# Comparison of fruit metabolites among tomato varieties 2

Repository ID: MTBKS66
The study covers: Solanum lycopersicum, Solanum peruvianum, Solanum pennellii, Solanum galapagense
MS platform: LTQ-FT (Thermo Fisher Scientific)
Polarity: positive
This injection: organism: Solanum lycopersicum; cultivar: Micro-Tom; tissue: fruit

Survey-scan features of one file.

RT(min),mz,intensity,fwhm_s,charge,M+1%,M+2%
37.88,783.607,8.6e3,94,-,-,-
37.91,308.001,1.7e4,24,-,-,-
37.91,760.605,5.3e3,22,-,-,-
37.91,1119.688,5.3e3,11,-,-,-
37.91,1124.645,4.5e3,11,-,-,-
37.94,266.233,3.2e4,37,-,-,-
37.94,142.098,2.4e4,42,-,-,-
37.94,609.311,7.2e3,39,-,-,-
37.94,250.210,6.6e3,13,-,-,-
37.97,460.271,1.3e4,14,-,-,-
38.00,299.150,2.0e4,9,-,-,-
38.00,762.594,9.3e3,94,-,-,-
38.03,415.207,6.3e4,11,1,23,-
38.03,867.375,3.6e4,11,1,50,-
38.03,1196.783,3.0e4,11,1,76,-
38.03,432.233,2.1e4,12,-,-,-
38.03,794.240,2.0e4,9,-,-,-
38.03,446.255,1.9e4,14,-,-,-
38.03,502.281,1.9e4,9,-,-,-
38.03,516.297,1.3e4,9,-,-,-
38.03,1023.457,1.2e4,12,-,-,-
38.03,453.169,1.1e4,16,-,-,-
38.03,143.118,9.7e3,38,-,-,-
38.03,778.560,6.0e3,51,-,-,-
38.06,415.217,2.8e4,9,1,14,-
38.06,792.222,7.1e3,11,-,-,-
38.09,381.036,1.6e4,14,-,-,-
38.09,249.203,4.5e3,38,-,-,-
38.12,377.043,5.7e4,7,-,-,-
38.15,541.275,8.7e3,15,-,-,-
38.18,539.615,1.2e4,19,-,-,-
38.18,376.022,7.4e3,19,-,-,-
38.18,198.186,6.9e3,48,-,-,-
38.18,1101.662,6.4e3,13,-,-,-
38.21,266.233,3.1e4,11,-,-,-
38.21,540.622,8.3e3,54,-,-,-
38.24,778.523,1.4e4,83,-,-,-
38.24,788.612,9.1e3,31,-,-,-
38.24,380.042,4.6e3,20,-,-,-
38.24,415.186,3.9e3,16,-,-,-
